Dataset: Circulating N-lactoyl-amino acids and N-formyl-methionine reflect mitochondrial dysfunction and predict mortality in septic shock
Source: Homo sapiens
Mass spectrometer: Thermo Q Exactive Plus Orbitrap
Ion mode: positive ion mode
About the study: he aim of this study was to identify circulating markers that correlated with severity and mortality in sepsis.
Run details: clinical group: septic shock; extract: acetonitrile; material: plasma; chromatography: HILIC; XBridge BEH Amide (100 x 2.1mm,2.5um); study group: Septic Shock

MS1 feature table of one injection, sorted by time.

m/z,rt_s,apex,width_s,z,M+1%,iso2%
265.081,194,2.4e5,6,-,-,-
372.224,194,1.7e5,5,-,-,-
323.039,194,1.7e5,5,-,-,-
172.119,195,1.2e6,13,-,-,-
307.065,195,1.1e6,8,-,-,-
114.733,195,6.5e5,13,-,-,-
113.405,195,6.2e5,13,-,-,-
142.097,195,5.3e5,7,-,-,-
101.107,195,3.1e5,6,-,-,-
258.109,195,2.4e5,12,-,-,-
194.007,195,2.4e5,9,-,-,-
631.228,195,1.9e5,12,-,-,-
112.050,196,7.4e5,10,-,-,-
99.043,196,4.3e5,12,-,-,-
86.070,196,1.8e5,13,-,-,-
297.122,196,1.8e5,7,-,-,-
420.124,197,4.3e5,7,-,-,-
603.265,197,3.3e5,10,-,-,-
71.048,197,1.5e5,13,-,-,-
302.196,199,5.8e5,12,-,-,-
227.143,199,5.8e5,9,-,-,-
86.071,199,5.2e5,13,-,-,-
371.166,199,5.1e5,10,-,-,-
256.140,199,2.4e5,6,-,-,-
394.172,199,2.1e5,14,-,-,-
226.082,200,9.8e5,13,-,-,-
300.155,201,7.1e5,9,-,-,-
382.208,201,4.2e5,16,-,-,-
415.197,201,3.3e5,7,-,-,-
102.066,201,2.1e5,10,-,-,-
380.192,201,1.4e5,8,-,-,-
114.056,202,1.2e6,14,-,-,-
358.208,202,8.5e5,8,-,-,-
364.161,202,2.5e5,7,-,-,-
255.145,203,1.6e6,7,1,14,-
710.070,203,2.3e5,21,-,-,-
416.111,204,5.1e5,14,-,-,-
114.084,204,4.9e5,7,-,-,-
346.259,204,1.3e5,6,-,-,-
363.167,204,1.3e5,6,-,-,-
74.060,204,1.0e5,16,-,-,-
139.050,205,1.3e6,5,-,-,-
220.137,205,6.6e5,8,-,-,-
439.166,205,5.9e5,8,1,17,31
124.087,205,3.8e5,85,-,-,-
186.185,205,3.4e5,5,-,-,-
269.074,205,2.6e5,7,-,-,-
105.034,205,2.0e5,14,-,-,-
418.107,205,1.9e5,8,-,-,-
346.204,205,1.8e5,5,-,-,-
367.223,205,1.7e5,8,-,-,-
402.285,205,1.6e5,15,-,-,-
200.139,205,1.5e5,7,-,-,-
475.171,205,1.4e5,15,-,-,-
258.147,205,1.3e5,8,-,-,-
535.197,205,1.3e5,8,-,-,-
233.092,205,1.1e5,7,-,-,-
181.061,207,1.7e6,7,1,8,-
100.112,207,1.1e6,4,-,-,-
229.082,207,7.8e5,7,-,-,-
133.050,207,4.0e5,8,-,-,-
121.040,207,3.9e5,9,-,-,-
211.071,207,3.6e5,7,-,-,-
157.061,207,3.4e5,7,-,-,-
122.096,207,2.5e5,12,-,-,-
114.128,207,2.3e5,5,-,-,-
240.123,207,2.2e5,7,-,-,-
97.028,207,2.1e5,8,-,-,-
361.274,207,2.1e5,7,-,-,-
203.110,207,1.9e5,7,-,-,-
278.069,207,1.7e5,9,-,-,-
337.142,207,1.4e5,14,-,-,-
175.054,207,1.4e5,8,-,-,-
146.081,207,1.2e5,6,-,-,-
174.055,207,1.2e5,7,-,-,-
94.065,207,1.1e5,8,-,-,-
351.066,207,9.7e4,6,-,-,-
263.103,208,1.2e6,15,-,-,-
269.150,208,1.1e6,9,1,16,-
137.071,208,8.9e5,38,-,-,-
160.133,208,4.2e5,8,-,-,-
156.077,208,3.3e5,8,-,-,-
201.087,208,3.0e5,6,-,-,-
159.051,208,2.9e5,8,-,-,-
111.055,208,2.6e5,12,-,-,-
146.060,208,2.2e5,21,-,-,-
174.113,208,2.1e5,9,-,-,-
285.123,208,1.7e5,26,-,-,-
164.092,208,1.6e5,9,-,-,-
160.097,208,1.6e5,6,-,-,-
245.092,208,1.6e5,12,-,-,-
152.057,208,1.6e5,7,-,-,-
318.228,208,1.4e5,11,-,-,-
83.085,208,1.3e5,8,-,-,-
344.189,208,1.3e5,12,-,-,-
275.142,208,1.1e5,7,-,-,-
316.114,208,1.0e5,6,-,-,-
259.093,208,9.7e4,7,-,-,-
224.128,209,5.4e5,11,-,-,-
91.054,209,4.7e5,5,-,-,-
125.164,209,3.7e5,4,-,-,-
127.073,209,3.0e5,9,-,-,-
122.024,209,2.5e5,7,-,-,-
279.097,209,2.0e5,12,-,-,-
207.059,209,1.6e5,35,-,-,-
174.149,209,1.4e5,8,-,-,-
140.054,209,1.0e5,7,-,-,-
557.684,209,1.0e5,9,-,-,-
583.324,210,2.1e5,6,-,-,-
361.122,210,2.0e5,8,-,-,-
98.071,210,1.6e5,23,-,-,-
601.334,210,1.2e5,8,-,-,-
550.138,211,6.6e5,9,1,27,-
603.293,211,4.1e5,7,1,34,-
374.106,211,3.9e5,11,-,-,-
621.303,211,2.6e5,9,-,-,-
180.048,211,1.8e5,8,-,-,-
638.330,211,1.2e5,5,-,-,-
102.103,213,1.1e6,5,-,-,-
522.143,213,4.5e5,7,1,23,-
206.102,213,3.5e5,9,-,-,-
377.145,213,3.2e5,7,-,-,-
334.092,213,2.3e5,16,-,-,-
584.258,213,2.0e5,6,-,-,-
487.284,213,1.8e5,5,-,-,-
581.308,213,1.6e5,5,-,-,-
171.088,213,1.4e5,7,-,-,-
87.092,213,1.2e5,5,-,-,-
404.301,213,1.2e5,8,-,-,-
599.319,213,1.1e5,5,-,-,-
188.092,213,1.0e5,14,-,-,-
298.115,214,1.4e6,8,1,12,-
163.042,214,1.3e6,7,1,6,-
444.056,214,1.3e6,20,-,-,-
485.268,214,9.5e5,6,-,-,-
102.128,214,7.6e5,7,-,-,-
154.072,214,7.2e5,7,-,-,-
501.053,214,5.2e5,20,-,-,-
206.045,214,4.1e5,7,-,-,-
554.057,214,3.6e5,18,-,-,-
271.165,214,3.6e5,7,-,-,-
133.032,214,3.1e5,7,-,-,-
579.293,214,2.9e5,5,-,-,-
344.041,214,2.4e5,18,-,-,-
597.303,214,2.3e5,5,-,-,-
551.061,214,2.1e5,14,-,-,-
374.254,214,1.9e5,13,-,-,-
79.006,214,1.7e5,16,-,-,-
289.041,214,1.6e5,15,-,-,-
79.450,214,1.5e5,13,-,-,-
142.061,214,1.5e5,22,-,-,-
397.044,214,1.3e5,20,-,-,-
120.011,214,1.1e5,16,-,-,-
315.134,214,1.1e5,12,-,-,-
132.102,214,1.1e5,9,-,-,-
207.049,214,1.1e5,6,-,-,-
158.118,214,1.1e5,6,-,-,-
285.027,214,1.1e5,7,-,-,-
336.053,215,1.4e6,20,-,-,-
427.166,215,1.3e6,5,1,17,32
91.054,215,1.2e6,6,-,-,-
342.044,215,9.4e5,20,-,-,-
393.050,215,8.3e5,20,-,-,-
179.040,215,7.9e5,20,-,-,-
303.170,215,7.4e5,6,1,20,-
238.063,215,4.4e5,11,1,15,36
158.081,215,4.3e5,8,-,-,-
552.059,215,4.0e5,20,-,-,-
83.049,215,3.7e5,14,-,-,-
244.093,215,3.1e5,8,-,-,-
443.057,215,2.4e5,6,-,-,-
528.262,215,2.3e5,5,-,-,-
235.169,215,1.9e5,6,-,-,-
232.044,215,1.8e5,15,-,-,-
718.058,215,1.6e5,19,-,-,-
303.101,215,1.6e5,7,-,-,-
230.047,215,1.4e5,16,-,-,-
589.302,215,1.2e5,6,-,-,-
101.060,215,1.0e5,11,-,-,-
254.102,216,1.4e6,7,1,12,-
705.840,216,9.8e5,8,1,19,-
177.043,216,8.3e5,19,-,-,-
499.056,216,8.2e5,21,-,-,-
414.300,216,7.1e5,6,1,32,-
228.123,216,5.6e5,5,-,-,-
432.310,216,5.3e5,6,-,-,-
211.118,216,4.9e5,8,-,-,-
219.076,216,2.1e5,7,-,-,-
229.191,216,1.9e5,5,-,-,-
318.173,216,1.8e5,8,-,-,-
167.091,216,1.7e5,9,-,-,-
297.145,216,1.7e5,7,-,-,-
660.063,216,1.6e5,8,-,-,-
133.043,216,1.5e5,5,-,-,-
412.285,216,1.2e5,5,-,-,-
510.252,216,1.2e5,7,-,-,-
117.055,216,1.2e5,8,-,-,-
149.023,217,9.4e5,6,1,8,-
114.091,217,8.3e5,26,-,-,-
244.131,217,8.2e5,6,-,-,-
547.305,217,6.7e5,8,-,-,-
197.128,217,4.8e5,7,-,-,-
283.050,217,4.4e5,18,-,-,-
369.129,217,3.9e5,9,1,20,-
97.065,217,3.8e5,10,-,-,-
143.107,217,3.7e5,5,-,-,-
458.347,217,3.5e5,5,-,-,-
721.054,217,3.4e5,22,-,-,-
169.134,217,3.4e5,8,-,-,-
167.034,217,2.7e5,5,-,-,-
301.187,217,2.7e5,6,-,-,-
130.065,217,2.6e5,15,-,-,-
343.096,217,2.6e5,6,-,-,-
478.197,217,2.5e5,13,-,-,-
208.097,217,2.5e5,5,-,-,-
354.176,217,2.5e5,8,-,-,-
509.335,217,2.3e5,5,-,-,-
251.114,217,2.1e5,9,-,-,-
495.062,217,2.0e5,11,-,-,-
309.133,217,2.0e5,6,-,-,-
148.043,218,1.6e6,6,-,-,-
446.053,218,1.4e6,21,-,-,-
171.076,218,1.4e6,7,-,-,-
83.060,218,1.3e6,6,-,-,-
391.053,218,9.7e5,19,-,-,-
101.071,218,9.7e5,8,-,-,-
448.050,218,9.4e5,19,-,-,-
92.057,218,8.9e5,3,-,-,-
150.055,218,8.2e5,6,-,-,-
285.047,218,8.1e5,20,-,-,-
395.047,218,6.1e5,19,-,-,-
497.059,218,5.6e5,21,-,-,-
707.076,218,5.3e5,21,-,-,-
389.056,218,4.7e5,16,-,-,-
181.038,218,3.3e5,16,-,-,-
550.062,218,2.5e5,15,-,-,-
873.075,218,2.4e5,8,1,56,45
319.165,218,2.4e5,7,-,-,-
79.228,218,2.4e5,15,-,-,-
662.060,218,1.9e5,11,-,-,-
259.104,218,1.7e5,9,-,-,-
79.450,218,1.6e5,5,-,-,-
445.054,218,1.1e5,8,-,-,-
304.129,220,1.6e6,6,1,13,-
719.058,220,9.8e5,21,-,-,-
219.113,220,9.2e5,5,-,-,-
378.177,220,8.2e5,12,1,25,-
582.175,220,7.8e5,6,-,-,-
85.048,220,5.8e5,7,-,-,-
442.059,220,5.8e5,13,-,-,-
287.044,220,5.2e5,19,-,-,-
170.045,220,4.3e5,6,-,-,-
127.050,220,4.2e5,10,-,-,-
114.055,220,3.7e5,12,-,-,-
450.048,220,3.6e5,19,-,-,-
565.148,220,3.6e5,5,-,-,-
91.052,220,3.4e5,6,-,-,-
412.305,220,3.4e5,5,-,-,-
220.097,220,3.1e5,6,-,-,-
503.051,220,2.9e5,12,-,-,-
521.158,220,2.3e5,6,-,-,-
555.055,220,2.0e5,9,-,-,-
192.065,220,2.0e5,9,-,-,-
131.047,220,2.0e5,6,-,-,-
124.039,220,2.0e5,13,-,-,-
95.013,220,1.7e5,7,-,-,-
630.421,220,1.5e5,9,-,-,-
311.179,220,1.4e5,12,-,-,-
505.047,220,1.2e5,9,-,-,-
271.075,221,1.7e6,6,-,-,-
140.016,221,1.2e6,3,-,-,-
296.149,221,1.0e6,6,-,-,-
295.075,221,1.0e6,5,-,-,-
166.032,221,8.0e5,5,-,-,-
593.333,221,5.7e5,7,-,-,-
144.066,221,5.6e5,15,-,-,-
225.069,221,5.3e5,5,-,-,-
167.107,221,4.9e5,10,-,-,-
553.058,221,4.4e5,12,-,-,-
198.043,221,4.1e5,6,-,-,-
194.066,221,3.8e5,3,-,-,-
164.038,221,3.7e5,7,-,-,-
126.022,221,3.5e5,14,-,-,-
159.076,221,3.2e5,7,-,-,-
205.065,221,3.2e5,7,-,-,-
211.060,221,3.2e5,6,-,-,-
182.081,221,2.9e5,9,-,-,-
76.039,221,2.8e5,7,-,-,-
239.164,221,2.6e5,6,-,-,-
128.045,221,2.5e5,13,-,-,-
125.107,221,2.2e5,3,-,-,-
370.064,221,1.8e5,10,-,-,-
166.086,221,1.8e5,16,-,-,-
98.060,221,1.7e5,13,-,-,-
122.027,221,1.7e5,6,-,-,-
198.113,221,1.6e5,10,-,-,-
128.082,221,1.6e5,6,-,-,-
178.032,221,1.4e5,8,-,-,-
165.055,221,1.3e5,6,-,-,-
184.097,221,1.3e5,7,-,-,-
183.065,221,1.3e5,11,-,-,-
119.086,221,1.2e5,21,-,-,-
316.212,221,1.1e5,12,-,-,-
72.081,221,1.0e5,12,-,-,-
170.118,222,1.2e6,5,-,-,-
153.041,222,1.2e6,6,-,-,-
364.161,222,1.1e6,8,-,-,-
332.134,222,1.1e6,5,-,-,-
204.087,222,9.3e5,3,-,-,-
172.097,222,8.9e5,5,-,-,-
311.069,222,7.8e5,5,-,-,-
224.092,222,7.8e5,5,-,-,-
155.056,222,7.7e5,5,-,-,-
199.083,222,6.8e5,8,-,-,-
591.201,222,6.5e5,8,1,33,-
198.062,222,6.3e5,3,-,-,-
170.970,222,5.9e5,6,-,-,-
188.128,222,5.5e5,6,-,-,-
217.107,222,5.2e5,5,-,-,-
157.086,222,5.2e5,5,-,-,-
203.049,222,4.9e5,3,-,-,-
186.076,222,4.7e5,5,-,-,-
139.075,222,4.6e5,5,-,-,-
181.072,222,4.5e5,7,-,-,-
301.139,222,4.3e5,13,-,-,-
151.039,222,4.1e5,5,-,-,-
459.252,222,4.1e5,6,-,-,-
160.097,222,4.0e5,5,-,-,-
412.128,222,3.9e5,3,-,-,-
221.154,222,3.7e5,7,-,-,-
500.285,222,3.6e5,8,-,-,-
168.066,222,3.6e5,6,-,-,-
199.144,222,3.2e5,13,-,-,-
123.055,222,3.1e5,12,-,-,-
222.097,222,3.0e5,3,-,-,-
111.044,222,2.9e5,13,-,-,-
226.071,222,2.7e5,3,-,-,-
153.091,222,2.6e5,3,-,-,-
141.066,222,2.4e5,18,-,-,-
81.070,222,2.3e5,12,-,-,-
142.123,222,2.3e5,6,-,-,-
214.108,222,2.1e5,5,-,-,-
141.999,222,2.1e5,7,-,-,-
126.012,222,2.1e5,6,-,-,-
227.048,222,2.0e5,7,-,-,-
99.055,222,1.9e5,52,-,-,-
154.050,222,1.9e5,7,-,-,-
113.107,222,1.9e5,12,-,-,-
344.243,222,1.9e5,8,-,-,-
537.321,222,1.8e5,5,-,-,-
109.101,222,1.8e5,13,-,-,-
195.138,222,1.8e5,8,-,-,-
121.101,222,1.7e5,8,-,-,-
127.075,222,1.7e5,9,-,-,-
184.043,222,1.6e5,5,-,-,-
506.113,222,1.6e5,6,-,-,-
293.149,222,1.5e5,6,-,-,-
135.080,222,1.5e5,14,-,-,-
151.112,222,1.4e5,10,-,-,-
244.100,222,1.4e5,7,-,-,-
345.154,222,1.4e5,12,-,-,-
426.144,222,1.4e5,9,-,-,-
172.170,222,1.4e5,5,-,-,-
125.096,222,1.3e5,8,-,-,-
343.138,222,1.3e5,12,-,-,-
96.044,222,1.3e5,7,-,-,-
209.117,222,1.3e5,16,-,-,-
123.117,222,1.3e5,8,-,-,-
155.070,222,1.3e5,23,-,-,-
193.122,222,1.2e5,19,-,-,-
213.149,222,1.2e5,6,-,-,-
145.032,222,1.2e5,12,-,-,-
149.096,222,1.1e5,8,-,-,-
338.207,222,1.0e5,8,-,-,-
430.244,222,9.8e4,6,-,-,-
188.074,223,1.6e6,6,-,-,-
182.048,223,1.4e6,5,-,-,-
236.095,223,1.1e6,6,-,-,-
186.113,223,5.4e5,5,-,-,-
504.117,223,4.9e5,6,-,-,-
240.102,223,4.7e5,8,-,-,-
113.060,223,4.7e5,7,-,-,-
125.071,223,3.4e5,19,-,-,-
427.146,223,2.8e5,5,-,-,-
120.048,223,2.6e5,5,-,-,-
235.133,223,2.2e5,8,-,-,-
81.033,223,2.0e5,8,-,-,-
328.103,223,1.6e5,6,-,-,-
126.055,223,1.3e5,9,-,-,-
649.323,223,1.2e5,12,-,-,-
97.076,223,1.2e5,13,-,-,-
73.076,223,1.1e5,23,-,-,-
372.238,223,1.1e5,5,-,-,-
74.097,224,1.1e6,27,-,-,-
310.176,224,7.0e5,14,-,-,-
180.048,224,6.6e5,6,-,-,-
252.134,224,5.3e5,5,-,-,-
374.106,224,5.2e5,6,-,-,-
190.144,224,4.7e5,9,-,-,-
204.123,224,3.8e5,5,-,-,-
